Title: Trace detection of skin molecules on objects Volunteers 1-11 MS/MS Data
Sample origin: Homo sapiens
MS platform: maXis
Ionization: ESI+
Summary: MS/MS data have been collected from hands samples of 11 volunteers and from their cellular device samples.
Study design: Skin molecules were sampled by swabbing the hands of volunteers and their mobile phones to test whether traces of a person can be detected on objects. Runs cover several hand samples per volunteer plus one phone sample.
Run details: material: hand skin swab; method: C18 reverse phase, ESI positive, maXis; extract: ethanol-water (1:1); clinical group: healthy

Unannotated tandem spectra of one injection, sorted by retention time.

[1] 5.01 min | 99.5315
over 40%: 87.002,96.008,79.021

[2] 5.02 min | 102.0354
over 40%: 79.019,97.028,88.022
10 to 40%: 100.031,91.025,100.126
up to 10%: 88.965

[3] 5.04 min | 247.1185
over 40%: 229.184,135.053,156.150,222.981,211.008
10 to 40%: 155.144,151.067,220.942,95.085,204.999,119.973,133.037,224.099,206.265
up to 10%: 229.210

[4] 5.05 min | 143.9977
over 40%: 104.007,84.961,121.967,143.996,131.967
10 to 40%: 113.970,122.020,120.972,104.957,103.957,123.957,127.020,133.055,122.879

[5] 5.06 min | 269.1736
over 40%: 123.121,215.171,82.024,239.199,98.983,135.052,209.074,269.176,248.851,135.121

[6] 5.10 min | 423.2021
over 40%: 423.199
10 to 40%: 377.033,360.224,274.215,313.200,378.072,311.193,404.126,365.202,242.913,211.132,379.206,374.165,289.706,384.199
up to 10%: 251.166,297.115,421.248,266.101,250.885,342.105,229.122

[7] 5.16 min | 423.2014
over 40%: 423.196
10 to 40%: 357.256,405.895,321.936,251.118,351.043,309.137
up to 10%: 186.779,309.197,410.883,297.108,232.070,405.186,403.147

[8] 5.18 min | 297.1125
over 40%: 297.110,237.111,280.253,131.085,198.025,119.085
10 to 40%: 233.065,260.110,275.996,263.289,281.248,268.257,232.934,257.251,291.863,246.092,221.152,201.178,282.279,239.235,244.904

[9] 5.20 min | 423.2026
over 40%: 302.148,413.872,308.260,278.931,323.898,382.809,421.117,135.054,141.073,268.944,385.127,319.863,299.117,339.198,354.420,359.202
10 to 40%: 405.258,379.198,337.822,291.849,329.102

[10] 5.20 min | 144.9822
over 40%: 121.966,103.956,122.018,84.962
10 to 40%: 142.984,104.007,144.983,131.957

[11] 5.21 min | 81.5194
over 40%: 79.017
10 to 40%: 79.515,79.040

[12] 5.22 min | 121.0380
over 40%: 121.038,96.991,102.968
10 to 40%: 104.010

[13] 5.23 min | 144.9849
over 40%: 121.967,144.982
10 to 40%: 103.957,142.983,131.961,100.954,125.983,122.018,142.015,124.021,124.889
up to 10%: 116.960,104.043

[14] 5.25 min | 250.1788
over 40%: 250.179,135.056,182.061
10 to 40%: 171.016,123.075,232.929,229.074,226.960,227.959,165.928

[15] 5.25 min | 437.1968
over 40%: 437.198
10 to 40%: 144.080,387.446,347.208,255.798,344.852,435.285,308.295,435.332
up to 10%: 220.074,363.289,369.334,432.400,345.143,119.864,305.001,272.879,325.275,406.794,432.491,353.343,397.200

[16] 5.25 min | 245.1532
over 40%: 245.150,214.151,225.094,135.055,200.944
10 to 40%: 207.137,169.053,223.156,202.025,82.029,229.192,211.983,226.182,199.105,232.146,205.150,204.097,155.140,184.852

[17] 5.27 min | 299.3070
over 40%: 299.309,268.261
10 to 40%: 286.957,270.911,85.970,269.274,239.236,212.035,226.041,239.128,253.915,241.242,257.244,292.686,277.912,235.220,297.237,276.932,139.143,216.916,271.029,282.283

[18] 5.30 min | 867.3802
over 40%: 453.167
10 to 40%: 454.159,437.223,253.124,612.689,580.701,456.265,865.480,252.896,452.720,455.163,299.076,454.520
up to 10%: 437.185,768.661,551.768,611.681,679.349,867.390,686.532,783.097,865.390

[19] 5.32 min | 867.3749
over 40%: 453.167
10 to 40%: 585.561,368.833,628.140,595.643,333.283,371.887,456.928,636.783,614.764,440.297,455.171,548.474,597.280,446.651,743.239,781.668,807.665,544.968,613.354,135.054,377.118

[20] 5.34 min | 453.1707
over 40%: 453.168
10 to 40%: 451.318,383.299,409.279,131.085,309.071,419.018,245.914,217.861,179.070,224.063,355.210,388.888
up to 10%: 245.163,372.870,390.316,240.067,445.114,341.190,448.384,251.087,427.920

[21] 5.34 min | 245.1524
over 40%: 245.154,135.056,227.086,221.155,156.045,205.142,209.154,214.177,146.990
10 to 40%: 203.978,226.179

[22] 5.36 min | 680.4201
over 40%: 437.193,438.199
10 to 40%: 439.202,517.285,324.088
up to 10%: 410.327,542.792,377.199,413.427,409.107,615.711,245.231,438.080,644.707,458.881,303.114,364.860,269.264,237.798,290.248,508.906,440.205

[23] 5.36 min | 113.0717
over 40%: 86.059,113.069

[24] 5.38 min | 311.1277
over 40%: 311.124,142.939
10 to 40%: 268.265,214.012,225.160,309.137,161.134,218.193,295.229,196.771,160.953,306.938,161.096
up to 10%: 246.145,119.140

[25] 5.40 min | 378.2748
over 40%: 266.211
10 to 40%: 311.125,123.031,148.012,376.199,113.018,353.107,135.052,142.936,211.144,312.131,321.651,145.943,210.183,353.167,267.211,267.700,341.131,264.987,347.034
up to 10%: 314.158,145.967

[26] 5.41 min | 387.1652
over 40%: 341.131,359.140
10 to 40%: 364.145,154.932,250.190,341.723,346.125,213.974,237.225,360.145,357.941,323.119,197.989,379.152,345.117,359.187,304.012,305.111,326.118,190.951,324.122,365.145

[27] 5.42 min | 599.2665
over 40%: 311.126,599.261
10 to 40%: 312.123,142.941,249.162,412.296,229.120,147.053,311.161,313.109,325.895,309.176,342.930,397.211,222.924,162.057,305.925,357.200,556.370,491.290,207.057,528.286

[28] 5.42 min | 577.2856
over 40%: 311.126,312.131
10 to 40%: 142.939,257.149,516.164,337.117,295.777,144.936,311.369,574.344,281.055,188.105,263.028,314.134,192.879,286.778,335.225,464.385,369.223,437.236
up to 10%: 246.932,313.140

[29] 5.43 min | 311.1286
over 40%: 311.127
10 to 40%: 142.937,288.127
up to 10%: 130.003,127.110,191.173,242.873,309.126,151.133,205.084,309.291,152.997,169.123,268.265,283.688,250.231,245.197

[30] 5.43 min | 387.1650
over 40%: 341.130,359.142
10 to 40%: 342.134,154.934,377.153,305.109,136.919,369.226,364.151,343.155,350.957,116.039,385.295,107.089,340.848,383.148
up to 10%: 190.950,282.273,308.864,156.836,327.304,344.868

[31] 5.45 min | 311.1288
over 40%: 311.125
10 to 40%: 142.938
up to 10%: 309.131,245.066,202.982,292.196,174.903,189.064,143.939,225.088,295.981,149.020,226.205,235.143,268.263,127.114,184.830,196.166,222.233,144.938,297.160,127.056

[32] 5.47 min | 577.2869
over 40%: 337.105,311.124
10 to 40%: 142.941,312.131
up to 10%: 323.269,336.000,338.102,117.076,409.131,267.031,383.132,234.123,266.211,443.273,279.160,339.179,577.288,332.223,337.171,212.229,254.147,313.124

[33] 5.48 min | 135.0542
over 40%: 135.053
10 to 40%: 128.081

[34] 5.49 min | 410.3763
over 40%: 410.373,338.341
10 to 40%: 376.321,302.173,368.371,265.239,221.187,334.187,373.861,264.242,233.971,149.142,237.213,250.208,377.353,96.088,238.218,111.086,321.316,365.357,374.134,261.894

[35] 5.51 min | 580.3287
over 40%: 337.104
10 to 40%: 322.272,338.108,311.121
up to 10%: 142.939,319.142,313.105,178.924,265.094,329.134,395.153,323.289,313.127,576.625,151.082,312.131,298.121,133.092,272.039,313.119,291.018,577.314

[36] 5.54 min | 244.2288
over 40%: 242.288,226.221,225.106,228.188,208.069,95.087,165.156
10 to 40%: 189.160

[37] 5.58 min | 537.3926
over 40%: 280.189
10 to 40%: 281.195,311.128,322.271,399.438,337.101,280.226,276.277,136.921,535.368,417.144,339.935,368.054,302.093,277.154,300.288,408.062,494.296
up to 10%: 265.119,442.759,323.122,432.499

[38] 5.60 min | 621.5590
over 40%: 322.272,323.273
10 to 40%: 619.350,302.170,323.216,343.170,307.181,283.227,278.278,328.288,363.191,413.266,584.278,337.110,325.146,378.332,390.868,566.938,571.075,200.944,619.315,621.554

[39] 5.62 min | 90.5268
over 40%: 88.023
10 to 40%: 79.017
up to 10%: 79.106

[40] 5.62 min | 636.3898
over 40%: 322.274
10 to 40%: 337.114,323.274,372.222,556.516,155.105,579.839,605.544,441.204,147.094,186.918,600.908,528.392,634.042,297.185,608.690,567.938,229.955,293.027,591.269,406.866,302.166

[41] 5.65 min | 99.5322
over 40%: 97.029,79.019,88.003
10 to 40%: 97.008,87.947

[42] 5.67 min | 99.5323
over 40%: 97.028,95.985,89.941

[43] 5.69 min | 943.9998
over 40%: 219.137,447.808,815.308,819.931,743.370,875.627,805.479,285.732,323.155,181.959,350.816,532.119,578.728,779.001,425.127,534.080,693.674,641.691,903.279,932.636,810.630,909.554

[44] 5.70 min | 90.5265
over 40%: 88.024
10 to 40%: 81.520,79.017,90.529
up to 10%: 81.670,88.470,82.093

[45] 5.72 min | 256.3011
over 40%: 256.298,234.010,215.928
10 to 40%: 251.122,101.094,101.953,113.090,128.962,214.932,216.934,215.028,240.271,234.955,234.930,123.126
up to 10%: 129.062

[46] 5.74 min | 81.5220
over 40%: 79.018

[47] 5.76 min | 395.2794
over 40%: 395.276
10 to 40%: 327.225,144.938,284.815,379.133,293.087,355.156,123.035,323.330,351.189,341.752,392.954,248.199,292.938,266.881,351.882,393.376,245.129,315.178,335.195,228.100,352.166

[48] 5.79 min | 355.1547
over 40%: 355.153
10 to 40%: 142.940,263.233,338.345,147.116,83.087,163.153,218.937
up to 10%: 338.302,197.970,109.105,313.179,217.195,276.992,297.013,164.985,335.192,288.921,266.189,179.193,253.074,254.258

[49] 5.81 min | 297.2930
over 40%: 297.294,184.136,203.098,213.183,105.063,257.248,275.247,264.239,280.185
10 to 40%: 295.229,111.119,258.925
up to 10%: 163.155

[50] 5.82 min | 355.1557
over 40%: 355.154
10 to 40%: 142.940,313.190,353.158,268.749
up to 10%: 263.235,253.219,337.269,338.336,275.190,151.121,164.872,290.895,337.877,286.836,147.116,314.215,128.092,280.235,311.278,331.189,336.197

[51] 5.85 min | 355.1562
over 40%: 355.155
10 to 40%: 142.937
up to 10%: 149.130,338.346,353.150,123.122,217.192,313.204,312.040,199.043,296.318,297.198,339.345,109.103,179.175,139.113,245.223,290.154,337.271,125.136,243.944,253.878

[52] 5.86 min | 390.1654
over 40%: 243.163,367.152,287.189,358.043,261.176,241.150,305.185,386.160,221.120,116.932,225.154,256.238,247.151,269.235,385.161,387.157
10 to 40%: 383.195,369.152,349.133,388.277,149.023,388.308

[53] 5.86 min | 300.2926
over 40%: 300.292,264.081,209.863,298.238,252.110,171.996,96.862,173.133,298.206,189.166,226.209

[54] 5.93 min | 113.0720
over 40%: 113.073,86.059,101.526
10 to 40%: 101.582

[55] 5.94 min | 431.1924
over 40%: 367.147,385.157,349.139
10 to 40%: 261.171,269.177,225.174,405.163,368.145,225.152,157.045,390.223,90.978,202.996,326.172,410.182,287.187,223.137,391.875,369.146,386.156,403.180,305.220

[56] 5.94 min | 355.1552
over 40%: 355.154
10 to 40%: 338.343,107.070,142.940,314.190,109.105
up to 10%: 113.075,219.095,331.195,245.144,321.312,161.096,279.696,332.204,314.356,85.115,86.103,89.060,295.835,296.286,259.024,275.270

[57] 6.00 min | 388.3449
over 40%: 388.340,283.265
10 to 40%: 385.155,367.146,329.099,132.100,338.722,341.190,115.091,155.085,350.057,134.071,154.934,369.127,278.138,284.265,287.195,342.971,302.097,365.940,313.214,336.916

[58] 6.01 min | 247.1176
over 40%: 135.053,194.135
10 to 40%: 136.057

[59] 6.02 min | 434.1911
over 40%: 411.172,331.209,287.193,393.153,332.097
10 to 40%: 224.141,403.240,241.024,241.153,412.179,281.986,402.174,261.173,429.201,350.183,385.163,225.151,296.876,432.268,103.067,269.176,169.861

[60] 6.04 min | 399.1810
over 40%: 399.179
10 to 40%: 142.939
up to 10%: 397.185,283.261,315.115,378.808,296.286,297.296,144.934,320.290,337.980,249.888,267.190,322.862,349.064,381.347,289.155,293.190,357.155,318.211,291.041,320.226

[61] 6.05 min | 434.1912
over 40%: 411.175,287.190,393.162
10 to 40%: 243.163,408.706,420.514,432.276,297.240,393.443,391.969,412.184,375.249,429.197,330.855,172.991,331.217,225.151,237.103,223.141,262.925,305.199,395.758

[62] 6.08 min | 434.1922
over 40%: 411.169,243.161,412.181,287.192,393.165,277.167,374.854
10 to 40%: 223.141,331.215,343.840,388.880,432.276,311.187,355.286,301.213,395.177,429.182,341.257,349.235,209.065,259.159,270.189

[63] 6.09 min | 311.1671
over 40%: 311.167,135.046
10 to 40%: 161.097,136.051,176.911,273.110,116.077,109.099,199.088,269.287,309.159,243.131,243.165,181.986,162.099,289.892,93.919,309.211,273.172
up to 10%: 306.946,309.337,309.122
